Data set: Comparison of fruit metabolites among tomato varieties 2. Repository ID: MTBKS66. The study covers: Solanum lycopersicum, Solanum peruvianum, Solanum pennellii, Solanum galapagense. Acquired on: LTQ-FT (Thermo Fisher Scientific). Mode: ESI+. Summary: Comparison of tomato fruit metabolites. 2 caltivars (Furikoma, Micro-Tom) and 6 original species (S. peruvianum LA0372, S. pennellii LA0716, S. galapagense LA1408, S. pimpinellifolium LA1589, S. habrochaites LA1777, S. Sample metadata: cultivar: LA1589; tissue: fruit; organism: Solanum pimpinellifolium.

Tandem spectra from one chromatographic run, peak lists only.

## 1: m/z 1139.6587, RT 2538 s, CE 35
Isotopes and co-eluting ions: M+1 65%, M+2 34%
#mass/charge,RelativeIntensity
914.575,0.01
1010.562,0.04
1053.625,0.04
1081.593,1.00
1082.539,0.03
1111.550,0.04
1121.576,0.41

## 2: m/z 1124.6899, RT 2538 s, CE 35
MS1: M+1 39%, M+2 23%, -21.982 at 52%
#mass/charge,RelativeIntensity
863.542,0.01
864.614,0.02
899.524,0.01
949.690,0.01
994.650,0.02
995.618,0.08
1038.734,0.04
1062.635,0.01
1065.837,0.28
1066.635,1.00
1067.548,0.03
1096.555,0.04
1105.779,0.05
1106.619,0.29

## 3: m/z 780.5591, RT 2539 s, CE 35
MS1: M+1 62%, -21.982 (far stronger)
#mass/charge,RelativeIntensity
482.271,0.06
500.318,0.06
502.121,0.21
520.247,0.08
527.492,0.27
528.541,0.20
553.625,0.09
587.079,0.06
589.648,0.08
597.481,0.24
608.161,0.06
618.395,0.70
630.413,0.72
652.635,0.08
676.379,0.27
697.388,0.27
721.339,1.00
730.184,0.29
744.566,0.10
748.220,0.13
762.048,0.10
762.705,0.12

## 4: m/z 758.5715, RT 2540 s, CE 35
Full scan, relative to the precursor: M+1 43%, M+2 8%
#mass/charge,RelativeIntensity
281.063,0.09
394.226,0.06
395.316,0.04
443.298,0.06
478.356,0.44
480.355,0.22
496.288,0.30
496.925,0.01
501.113,0.02
502.412,1.00
520.344,0.08
575.475,0.07
617.797,0.09
668.148,0.05
669.185,0.09
699.025,0.03
702.500,0.04
722.076,0.16
740.337,0.34

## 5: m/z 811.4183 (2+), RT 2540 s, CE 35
#mass/charge,RelativeIntensity
308.346,0.04
666.224,0.11
667.000,0.06
680.242,0.56
681.007,0.18
722.807,0.11
723.432,0.07
728.008,0.07
736.763,1.00
737.501,0.39
788.511,0.20
793.335,0.04
794.050,0.10
802.183,0.07
995.480,0.04
1065.408,0.04
1066.461,0.08
1164.485,0.10
1165.510,0.21
1166.492,0.06
1222.406,0.08
1359.666,0.03

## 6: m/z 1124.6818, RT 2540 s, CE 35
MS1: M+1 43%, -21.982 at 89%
#mass/charge,RelativeIntensity
863.344,0.01
864.551,0.02
881.624,0.01
899.630,0.01
949.695,0.01
994.600,0.02
995.661,0.07
1037.725,0.01
1038.709,0.03
1062.664,0.01
1065.569,0.24
1066.630,1.00
1067.673,0.03
1096.679,0.04
1105.807,0.07
1106.621,0.22

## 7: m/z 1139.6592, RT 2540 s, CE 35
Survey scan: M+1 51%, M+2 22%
#mass/charge,RelativeIntensity
914.610,0.02
1010.576,0.04
1053.550,0.02
1081.541,1.00
1082.517,0.03
1111.544,0.03
1121.526,0.39

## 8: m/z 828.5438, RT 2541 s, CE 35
#mass/charge,RelativeIntensity
478.169,0.02
574.862,0.02
604.479,0.01
648.576,0.02
685.556,0.02
686.878,0.01
697.567,0.02
699.755,0.01
700.917,0.01
722.066,0.02
728.368,0.07
730.120,0.03
753.679,0.02
784.923,0.01
792.461,0.10
794.303,0.22
802.076,0.01
810.346,1.00
811.230,0.03

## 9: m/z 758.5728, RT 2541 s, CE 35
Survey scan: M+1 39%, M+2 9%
#mass/charge,RelativeIntensity
243.209,0.04
277.338,0.06
356.226,0.08
433.279,0.12
477.990,0.44
478.700,0.12
496.388,0.47
502.374,1.00
519.976,0.29
529.633,0.06
637.043,0.11
651.023,0.11
669.229,0.24
682.776,0.02
740.584,0.24

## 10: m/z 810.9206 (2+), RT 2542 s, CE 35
#mass/charge,RelativeIntensity
308.232,0.03
666.080,0.12
666.997,0.03
680.048,0.50
680.935,0.06
722.629,0.12
727.656,0.06
736.528,1.00
737.408,0.11
787.889,0.14
788.708,0.07
793.278,0.09
794.029,0.04
801.629,0.04
994.445,0.05
1065.443,0.10
1066.534,0.05
1164.516,0.17
1165.523,0.12
1166.588,0.03
1221.542,0.08
1222.559,0.05

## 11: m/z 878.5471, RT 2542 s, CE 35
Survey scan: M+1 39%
#mass/charge,RelativeIntensity
562.227,0.08
577.156,0.08
592.382,0.19
649.867,0.08
659.545,0.06
661.058,0.21
664.365,0.08
688.329,0.11
722.369,0.47
730.424,0.10
748.422,0.22
754.409,0.07
760.292,0.15
778.470,0.07
790.295,0.10
808.736,0.06
810.433,0.11
826.315,0.07
829.405,0.11
844.433,1.00
860.142,0.14
861.030,0.08

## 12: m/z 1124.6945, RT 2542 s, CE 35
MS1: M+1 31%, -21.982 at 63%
#mass/charge,RelativeIntensity
863.531,0.01
864.516,0.02
899.594,0.02
994.585,0.02
995.620,0.07
1038.542,0.05
1062.759,0.01
1065.741,0.22
1066.585,1.00
1067.531,0.03
1096.645,0.04
1106.095,0.11
1106.704,0.20

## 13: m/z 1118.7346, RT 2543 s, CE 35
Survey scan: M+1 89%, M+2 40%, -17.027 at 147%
#mass/charge,RelativeIntensity
549.359,1.00
741.131,0.30
793.852,0.45
809.659,0.46
862.122,0.82
955.902,0.47
961.544,0.43
988.840,0.70
1057.664,0.66
1073.637,0.96
1090.590,0.42
1100.562,0.23

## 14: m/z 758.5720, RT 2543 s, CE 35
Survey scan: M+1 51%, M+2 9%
#mass/charge,RelativeIntensity
326.997,0.09
394.178,0.18
397.355,0.21
465.381,0.14
466.000,0.15
477.942,0.31
502.475,1.00
520.505,0.12
546.419,0.15
562.712,0.08
573.602,0.11
575.609,0.23
586.119,0.10
617.524,0.10
618.188,0.11
651.294,0.40
668.423,0.13
669.466,0.29
692.127,0.08
695.663,0.10
740.556,0.28
749.377,0.12

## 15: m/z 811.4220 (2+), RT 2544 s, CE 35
#mass/charge,RelativeIntensity
666.241,0.09
666.983,0.05
680.252,0.45
680.981,0.18
722.782,0.14
723.588,0.03
728.123,0.05
736.743,1.00
737.503,0.34
788.555,0.20
793.549,0.11
794.355,0.03
802.228,0.03
994.435,0.03
995.440,0.03
1065.458,0.04
1066.374,0.07
1164.585,0.06
1165.517,0.19
1166.594,0.06
1221.505,0.03
1222.490,0.09

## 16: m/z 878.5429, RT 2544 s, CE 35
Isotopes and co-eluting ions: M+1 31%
#mass/charge,RelativeIntensity
282.091,0.05
566.157,0.06
577.162,0.08
592.398,0.06
604.193,0.07
661.397,0.18
676.319,0.05
687.494,0.08
688.375,0.14
704.505,0.11
722.314,0.57
730.344,0.14
748.410,0.25
760.350,0.13
772.266,0.14
792.298,0.09
810.607,0.06
826.256,0.18
829.404,0.14
830.019,0.07
844.474,1.00
860.348,0.38

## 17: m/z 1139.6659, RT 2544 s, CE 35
#mass/charge,RelativeIntensity
879.407,0.01
914.456,0.01
1010.644,0.03
1053.530,0.02
1077.567,0.01
1081.537,1.00
1082.532,0.02
1111.536,0.02
1121.588,0.39
1122.704,0.01

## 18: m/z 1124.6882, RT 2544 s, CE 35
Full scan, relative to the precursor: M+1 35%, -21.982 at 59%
#mass/charge,RelativeIntensity
864.453,0.02
899.654,0.02
994.690,0.02
995.564,0.09
1038.689,0.05
1062.704,0.01
1066.041,0.40
1066.654,1.00
1067.740,0.05
1096.594,0.06
1106.625,0.35
1107.572,0.01

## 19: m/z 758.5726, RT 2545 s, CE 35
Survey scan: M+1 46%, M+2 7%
#mass/charge,RelativeIntensity
381.396,0.05
412.343,0.08
413.216,0.12
414.301,0.05
427.147,0.04
428.271,0.09
430.152,0.05
433.382,0.13
478.458,0.33
496.253,0.44
502.402,1.00
534.559,0.11
545.460,0.04
548.930,0.08
575.454,0.06
599.483,0.05
660.173,0.08
668.394,0.14
669.535,0.24
723.193,0.04
739.857,0.33
743.122,0.04

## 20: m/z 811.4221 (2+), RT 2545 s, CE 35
#mass/charge,RelativeIntensity
666.271,0.12
667.057,0.03
679.801,0.07
680.561,0.45
722.974,0.12
728.111,0.04
736.895,1.00
737.912,0.05
780.665,0.02
788.537,0.19
789.399,0.02
793.611,0.10
802.123,0.05
994.386,0.02
995.407,0.02
1065.380,0.03
1066.426,0.06
1067.407,0.02
1164.483,0.05
1165.490,0.15
1166.435,0.05
1222.626,0.06

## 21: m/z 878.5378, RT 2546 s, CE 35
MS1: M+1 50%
#mass/charge,RelativeIntensity
550.239,0.08
562.306,0.06
590.341,0.08
592.307,0.19
661.110,0.19
664.198,0.08
688.274,0.10
704.364,0.08
722.284,0.75
730.440,0.14
748.393,0.36
754.460,0.06
760.518,0.09
790.352,0.09
792.562,0.07
810.645,0.11
826.461,0.14
829.577,0.12
842.647,0.07
843.907,0.21
844.543,1.00
860.293,0.28

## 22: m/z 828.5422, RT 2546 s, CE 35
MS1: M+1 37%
#mass/charge,RelativeIntensity
437.305,0.02
530.453,0.01
563.445,0.01
648.479,0.02
666.523,0.01
712.440,0.01
728.316,0.09
739.975,0.05
742.612,0.01
745.640,0.01
782.556,0.02
792.402,0.09
794.435,0.25
805.941,0.01
810.413,1.00
811.299,0.02
819.083,0.01

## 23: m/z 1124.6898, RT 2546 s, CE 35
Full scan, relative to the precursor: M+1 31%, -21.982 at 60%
#mass/charge,RelativeIntensity
863.438,0.01
864.481,0.02
898.572,0.01
899.499,0.02
949.620,0.02
994.623,0.05
995.572,0.07
1037.755,0.02
1038.740,0.03
1062.654,0.02
1065.698,0.60
1066.637,1.00
1067.686,0.03
1095.732,0.02
1096.662,0.04
1105.747,0.15
1106.626,0.25

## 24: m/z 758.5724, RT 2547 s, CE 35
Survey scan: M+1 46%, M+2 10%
#mass/charge,RelativeIntensity
322.096,0.10
339.168,0.18
396.982,0.19
413.365,0.18
428.361,0.14
478.164,0.36
478.857,0.34
488.552,0.23
496.496,0.29
502.506,1.00
575.574,0.10
603.885,0.16
617.782,0.12
623.155,0.10
636.390,0.10
637.092,0.32
637.722,0.13
668.358,0.34
669.508,0.50
713.420,0.11
723.493,0.23
740.332,0.17

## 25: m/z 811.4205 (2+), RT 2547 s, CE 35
#mass/charge,RelativeIntensity
666.454,0.09
680.309,0.38
681.083,0.08
682.159,0.02
722.953,0.12
728.266,0.05
736.971,1.00
738.033,0.03
788.559,0.16
793.692,0.07
794.484,0.03
802.168,0.03
994.430,0.02
995.499,0.02
1065.368,0.03
1066.551,0.06
1164.583,0.06
1165.515,0.14
1166.473,0.05
1221.596,0.03
1222.634,0.07
1223.719,0.02

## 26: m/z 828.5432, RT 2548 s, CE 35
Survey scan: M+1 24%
#mass/charge,RelativeIntensity
457.915,0.01
553.346,0.03
572.454,0.02
591.162,0.01
689.200,0.03
696.239,0.02
696.932,0.02
728.406,0.04
729.482,0.01
733.203,0.01
752.831,0.02
792.381,0.05
794.320,0.26
810.416,1.00
811.436,0.02

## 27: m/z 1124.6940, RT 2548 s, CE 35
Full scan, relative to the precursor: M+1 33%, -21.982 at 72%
#mass/charge,RelativeIntensity
863.531,0.01
864.510,0.02
899.575,0.01
949.629,0.01
994.669,0.01
995.616,0.06
1038.691,0.04
1062.651,0.02
1065.841,0.22
1066.651,1.00
1067.746,0.03
1096.567,0.03
1105.888,0.04
1106.637,0.25
1107.612,0.01

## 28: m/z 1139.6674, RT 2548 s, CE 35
#mass/charge,RelativeIntensity
879.421,0.01
914.527,0.02
1010.552,0.04
1053.558,0.02
1081.571,1.00
1082.592,0.05
1111.508,0.02
1121.576,0.38
1122.720,0.01

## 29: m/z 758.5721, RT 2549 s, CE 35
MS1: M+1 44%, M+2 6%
#mass/charge,RelativeIntensity
227.882,0.13
307.110,0.29
325.320,0.16
346.884,0.14
354.863,0.11
396.190,0.19
397.189,0.18
415.004,0.14
465.343,0.46
478.180,0.71
496.382,0.80
502.381,0.90
513.733,0.20
533.128,0.13
534.094,0.12
535.092,0.17
575.360,1.00
637.130,0.52
668.299,0.19
669.396,0.88
735.233,0.11
740.303,0.12

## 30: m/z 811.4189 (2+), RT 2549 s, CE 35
#mass/charge,RelativeIntensity
666.194,0.09
666.979,0.04
680.229,0.44
680.946,0.11
722.758,0.10
723.455,0.03
728.051,0.06
736.888,1.00
737.879,0.06
788.459,0.16
793.261,0.05
793.873,0.03
794.529,0.03
802.192,0.03
994.482,0.02
1065.423,0.03
1066.478,0.06
1164.507,0.07
1165.555,0.13
1166.525,0.04
1221.517,0.03
1222.585,0.06

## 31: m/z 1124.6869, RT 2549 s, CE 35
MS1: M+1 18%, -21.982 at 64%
#mass/charge,RelativeIntensity
863.429,0.01
864.625,0.02
899.642,0.02
994.706,0.02
995.600,0.08
1037.565,0.01
1038.564,0.03
1062.682,0.01
1065.576,0.24
1066.621,1.00
1067.710,0.04
1095.761,0.01
1096.731,0.04
1105.779,0.06
1106.676,0.23

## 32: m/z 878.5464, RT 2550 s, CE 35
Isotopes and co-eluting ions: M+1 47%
#mass/charge,RelativeIntensity
562.694,0.05
592.375,0.07
661.269,0.13
678.446,0.06
704.461,0.08
712.640,0.07
714.752,0.08
716.356,0.08
722.313,0.64
730.274,0.14
748.265,0.28
754.420,0.05
760.399,0.06
772.370,0.08
778.300,0.07
790.474,0.11
792.622,0.05
826.441,0.07
829.594,0.12
843.820,0.17
844.465,1.00
860.519,0.35

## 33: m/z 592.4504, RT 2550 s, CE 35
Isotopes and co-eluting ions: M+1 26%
#mass/charge,RelativeIntensity
184.088,1.00
185.227,0.01
201.179,0.01
214.931,0.02
349.123,0.02
381.252,0.05
409.373,0.03
455.277,0.01

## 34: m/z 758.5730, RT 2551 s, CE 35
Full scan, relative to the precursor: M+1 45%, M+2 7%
#mass/charge,RelativeIntensity
253.127,0.21
275.281,0.29
314.391,0.14
320.205,0.17
322.190,0.30
324.931,0.18
333.137,0.14
397.343,0.15
419.252,0.60
466.364,0.35
478.391,0.86
496.541,0.70
502.309,0.69
534.434,0.33
561.268,0.18
599.086,0.35
617.436,0.74
636.421,0.18
668.866,0.47
669.616,1.00
677.881,0.44
740.424,0.49

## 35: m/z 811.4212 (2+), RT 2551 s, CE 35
#mass/charge,RelativeIntensity
666.350,0.14
671.950,0.03
680.338,0.57
681.430,0.04
722.934,0.16
727.844,0.03
736.368,0.15
736.999,1.00
737.927,0.06
788.523,0.20
793.675,0.10
794.470,0.03
801.930,0.02
994.404,0.03
995.416,0.03
1066.501,0.06
1164.638,0.09
1165.554,0.16
1166.492,0.04
1221.592,0.03
1222.535,0.09
1223.628,0.03

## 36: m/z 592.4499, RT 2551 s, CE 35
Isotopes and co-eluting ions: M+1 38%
#mass/charge,RelativeIntensity
184.166,1.00
189.167,0.01
191.223,0.02
381.213,0.03
409.421,0.03
571.547,0.01
574.219,0.02

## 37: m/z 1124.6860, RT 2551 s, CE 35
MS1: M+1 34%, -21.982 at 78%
#mass/charge,RelativeIntensity
863.512,0.02
864.638,0.02
881.552,0.01
898.506,0.02
899.570,0.01
948.581,0.01
994.584,0.08
995.651,0.07
1037.599,0.03
1038.649,0.04
1061.722,0.01
1062.786,0.01
1065.628,1.00
1066.612,1.00
1067.649,0.02
1095.609,0.04
1096.583,0.03
1105.646,0.23
1106.597,0.26

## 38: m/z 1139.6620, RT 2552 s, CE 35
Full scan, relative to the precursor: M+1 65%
#mass/charge,RelativeIntensity
1010.519,0.04
1053.489,0.03
1081.565,1.00
1082.534,0.04
1111.598,0.04
1121.541,0.40
1122.551,0.01

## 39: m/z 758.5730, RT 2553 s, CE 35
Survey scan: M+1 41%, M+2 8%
#mass/charge,RelativeIntensity
296.126,0.06
356.216,0.09
397.138,0.11
415.149,0.09
422.196,0.08
465.147,0.11
466.327,0.06
478.335,1.00
480.045,0.06
496.417,0.31
500.770,0.09
502.372,0.72
505.135,0.05
510.152,0.06
533.276,0.16
534.382,0.22
575.595,0.40
583.081,0.06
614.610,0.05
617.536,0.08
668.863,0.37
740.270,0.13

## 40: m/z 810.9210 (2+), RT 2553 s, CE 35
#mass/charge,RelativeIntensity
308.233,0.02
666.125,0.19
680.068,0.48
680.873,0.06
722.553,0.14
723.429,0.02
727.616,0.05
728.393,0.03
736.513,1.00
737.441,0.09
788.057,0.20
793.170,0.06
793.851,0.04
801.647,0.03
994.426,0.04
1065.501,0.07
1066.529,0.04
1136.557,0.02
1164.539,0.16
1165.521,0.09
1221.500,0.07
1222.456,0.03

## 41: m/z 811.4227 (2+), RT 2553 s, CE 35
#mass/charge,RelativeIntensity
456.297,0.03
666.141,0.13
666.929,0.04
680.237,0.53
680.995,0.17
722.990,0.19
727.995,0.07
736.811,1.00
737.477,0.33
788.490,0.20
793.617,0.09
794.341,0.03
802.079,0.07
995.474,0.03
1065.527,0.04
1066.490,0.06
1164.568,0.08
1165.552,0.23
1166.619,0.06
1221.466,0.04
1222.543,0.08
1359.596,0.03

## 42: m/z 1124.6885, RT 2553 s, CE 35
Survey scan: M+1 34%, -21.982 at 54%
#mass/charge,RelativeIntensity
864.599,0.02
899.618,0.02
949.532,0.01
994.552,0.02
995.621,0.07
1038.676,0.04
1062.802,0.02
1065.798,0.26
1066.659,1.00
1067.710,0.03
1096.595,0.04
1106.090,0.10
1106.708,0.21

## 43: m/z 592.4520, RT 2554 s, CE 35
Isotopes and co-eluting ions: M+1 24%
#mass/charge,RelativeIntensity
184.071,1.00
231.055,0.01
325.800,0.01
377.655,0.02
381.141,0.04
395.231,0.03
494.314,0.01
559.734,0.02
574.329,0.01

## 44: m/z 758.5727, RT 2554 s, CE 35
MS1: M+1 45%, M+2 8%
#mass/charge,RelativeIntensity
443.371,0.13
465.381,0.04
466.172,0.09
475.188,0.16
478.541,0.65
496.381,0.94
502.465,1.00
520.396,0.13
527.614,0.15
533.442,0.10
534.298,0.06
535.622,0.06
571.345,0.15
575.515,0.08
580.338,0.29
617.389,0.08
669.293,0.34
687.509,0.44
740.318,0.15

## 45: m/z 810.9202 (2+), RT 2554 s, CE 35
#mass/charge,RelativeIntensity
538.315,0.05
665.984,0.21
666.988,0.04
679.825,0.57
680.444,0.41
722.411,0.08
723.124,0.10
727.755,0.08
736.281,1.00
736.959,0.83
788.047,0.27
792.737,0.05
793.486,0.09
801.452,0.04
994.453,0.07
1065.427,0.12
1066.451,0.05
1164.544,0.29
1165.520,0.16
1166.677,0.03
1221.544,0.14
1222.515,0.08

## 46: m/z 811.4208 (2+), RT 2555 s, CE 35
#mass/charge,RelativeIntensity
308.266,0.03
666.251,0.14
666.917,0.04
680.207,0.50
680.825,0.18
681.488,0.04
722.988,0.18
728.123,0.06
736.776,1.00
737.509,0.31
788.536,0.25
793.645,0.13
794.696,0.03
802.308,0.04
995.453,0.04
1065.522,0.04
1066.521,0.06
1164.672,0.11
1165.571,0.22
1166.591,0.05
1221.626,0.04
1222.603,0.08

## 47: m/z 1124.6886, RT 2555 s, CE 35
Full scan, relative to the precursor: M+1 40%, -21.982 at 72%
#mass/charge,RelativeIntensity
863.456,0.01
864.452,0.02
899.623,0.01
994.523,0.03
995.651,0.06
1038.656,0.04
1062.753,0.02
1065.736,0.21
1066.587,1.00
1067.546,0.03
1096.078,0.02
1096.756,0.03
1105.900,0.06
1106.633,0.24

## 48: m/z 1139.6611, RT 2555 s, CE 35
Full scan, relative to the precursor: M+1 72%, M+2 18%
#mass/charge,RelativeIntensity
914.547,0.01
1010.477,0.05
1053.588,0.03
1081.557,1.00
1082.521,0.03
1111.610,0.03
1121.559,0.38
1122.654,0.01

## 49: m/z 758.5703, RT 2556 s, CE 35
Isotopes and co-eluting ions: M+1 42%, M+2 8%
#mass/charge,RelativeIntensity
281.116,0.05
319.971,0.17
447.946,0.13
459.898,0.12
463.258,0.09
478.664,0.22
480.558,0.05
496.253,0.63
498.587,0.24
502.345,1.00
529.166,0.04
533.444,0.05
534.267,0.45
539.450,0.08
543.403,0.08
579.376,0.10
599.047,0.03
617.388,0.50
668.402,0.50
722.092,0.28
742.648,0.10

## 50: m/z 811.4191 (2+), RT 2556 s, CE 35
#mass/charge,RelativeIntensity
666.272,0.10
667.090,0.03
679.999,0.15
680.622,0.36
722.969,0.11
727.671,0.02
728.529,0.03
736.933,1.00
737.993,0.03
788.536,0.13
793.696,0.08
794.701,0.02
801.838,0.02
995.460,0.02
1065.366,0.03
1066.499,0.05
1164.581,0.05
1165.517,0.13
1166.543,0.05
1221.508,0.02
1222.548,0.07
1223.446,0.02

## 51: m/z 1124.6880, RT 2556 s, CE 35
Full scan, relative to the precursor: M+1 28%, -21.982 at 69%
#mass/charge,RelativeIntensity
863.399,0.01
864.620,0.02
899.636,0.02
949.623,0.01
994.688,0.03
995.597,0.07
1037.686,0.02
1038.683,0.04
1062.530,0.02
1065.575,0.39
1066.572,1.00
1067.654,0.03
1096.727,0.03
1105.600,0.09
1106.616,0.26

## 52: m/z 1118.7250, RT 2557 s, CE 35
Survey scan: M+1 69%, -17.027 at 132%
#mass/charge,RelativeIntensity
633.535,0.06
648.912,0.32
675.774,0.24
776.724,0.25
791.015,0.18
809.559,0.93
820.427,0.16
827.500,0.51
832.616,0.08
881.569,0.15
902.185,0.06
956.361,1.00
978.723,0.21
1010.275,0.19
1020.490,0.17
1029.715,0.15

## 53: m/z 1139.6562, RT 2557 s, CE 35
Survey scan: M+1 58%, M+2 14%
#mass/charge,RelativeIntensity
914.468,0.02
1010.550,0.04
1053.581,0.03
1081.568,1.00
1082.599,0.03
1111.584,0.02
1121.587,0.42

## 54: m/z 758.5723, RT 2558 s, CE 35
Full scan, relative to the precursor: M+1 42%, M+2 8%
#mass/charge,RelativeIntensity
268.925,0.10
337.962,0.08
356.139,0.20
379.465,0.19
463.560,0.28
465.512,0.07
466.201,0.22
467.484,0.23
478.488,0.18
487.543,0.08
496.215,1.00
502.397,0.82
505.321,0.10
515.677,0.10
520.330,0.27
543.200,0.17
575.434,0.08
615.625,0.22
617.497,0.48
669.334,0.10
703.489,0.15
705.365,0.30

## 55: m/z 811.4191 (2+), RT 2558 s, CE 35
#mass/charge,RelativeIntensity
456.107,0.03
666.159,0.10
666.962,0.07
680.200,0.47
680.916,0.20
722.905,0.14
727.863,0.04
728.477,0.03
736.752,1.00
737.534,0.38
788.377,0.16
789.132,0.05
793.732,0.13
802.043,0.03
995.408,0.03
1065.395,0.05
1066.310,0.07
1164.516,0.08
1165.483,0.21
1166.445,0.07
1222.574,0.10
1223.586,0.03

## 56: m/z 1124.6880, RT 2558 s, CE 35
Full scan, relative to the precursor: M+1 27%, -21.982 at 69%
#mass/charge,RelativeIntensity
864.433,0.01
899.547,0.02
949.663,0.01
995.035,0.02
995.644,0.06
1038.592,0.04
1062.503,0.01
1065.676,0.11
1066.565,1.00
1067.562,0.05
1096.609,0.04
1106.562,0.26

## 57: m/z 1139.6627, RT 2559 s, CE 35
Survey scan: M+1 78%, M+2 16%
#mass/charge,RelativeIntensity
914.468,0.02
1010.440,0.05
1053.494,0.03
1081.544,1.00
1082.636,0.04
1111.541,0.03
1121.554,0.41
1122.621,0.02

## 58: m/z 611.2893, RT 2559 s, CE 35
#mass/charge,RelativeIntensity
195.037,0.12
196.185,0.08
197.138,0.06
236.179,0.05
237.207,0.06
365.394,0.06
366.260,0.07
367.220,0.10
368.252,0.06
369.243,0.07
370.158,0.09
397.250,0.39
398.266,0.69
399.293,0.91
436.226,0.06
437.165,0.09
438.193,0.10
448.266,0.15
449.252,0.68
450.303,1.00
579.223,0.43
593.297,0.06

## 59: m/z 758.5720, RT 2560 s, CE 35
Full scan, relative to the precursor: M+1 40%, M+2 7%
#mass/charge,RelativeIntensity
284.051,0.19
299.169,0.05
369.318,0.36
388.717,0.07
465.545,0.17
478.452,0.80
485.485,0.35
496.264,0.37
502.175,0.21
511.399,0.14
515.453,0.37
533.263,0.57
553.387,1.00
575.101,0.41
629.513,0.38
705.148,0.15
705.760,0.16
740.291,0.13

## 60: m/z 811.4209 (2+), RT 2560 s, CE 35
#mass/charge,RelativeIntensity
665.793,0.03
666.600,0.10
680.216,0.39
681.016,0.10
722.807,0.12
727.930,0.03
728.984,0.04
736.994,1.00
788.510,0.22
793.640,0.07
794.567,0.03
802.250,0.04
995.435,0.03
1065.437,0.02
1066.515,0.06
1067.545,0.02
1164.472,0.06
1165.587,0.13
1166.564,0.05
1221.628,0.03
1222.536,0.06
1223.474,0.02

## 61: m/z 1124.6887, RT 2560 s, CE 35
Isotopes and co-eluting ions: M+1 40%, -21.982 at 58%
#mass/charge,RelativeIntensity
863.543,0.02
864.535,0.02
898.525,0.02
899.644,0.01
948.573,0.01
949.589,0.02
994.610,0.05
995.649,0.06
1037.647,0.02
1038.621,0.04
1062.788,0.02
1065.587,0.70
1066.584,1.00
1067.554,0.03
1095.591,0.02
1096.608,0.05
1105.619,0.16
1106.590,0.25

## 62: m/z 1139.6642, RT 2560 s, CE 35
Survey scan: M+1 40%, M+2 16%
#mass/charge,RelativeIntensity
914.476,0.02
1010.479,0.04
1053.605,0.03
1081.539,1.00
1082.639,0.03
1111.587,0.03
1121.536,0.37
1122.728,0.02

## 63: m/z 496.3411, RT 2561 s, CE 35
#mass/charge,RelativeIntensity
184.032,0.42
478.349,1.00
479.193,0.01
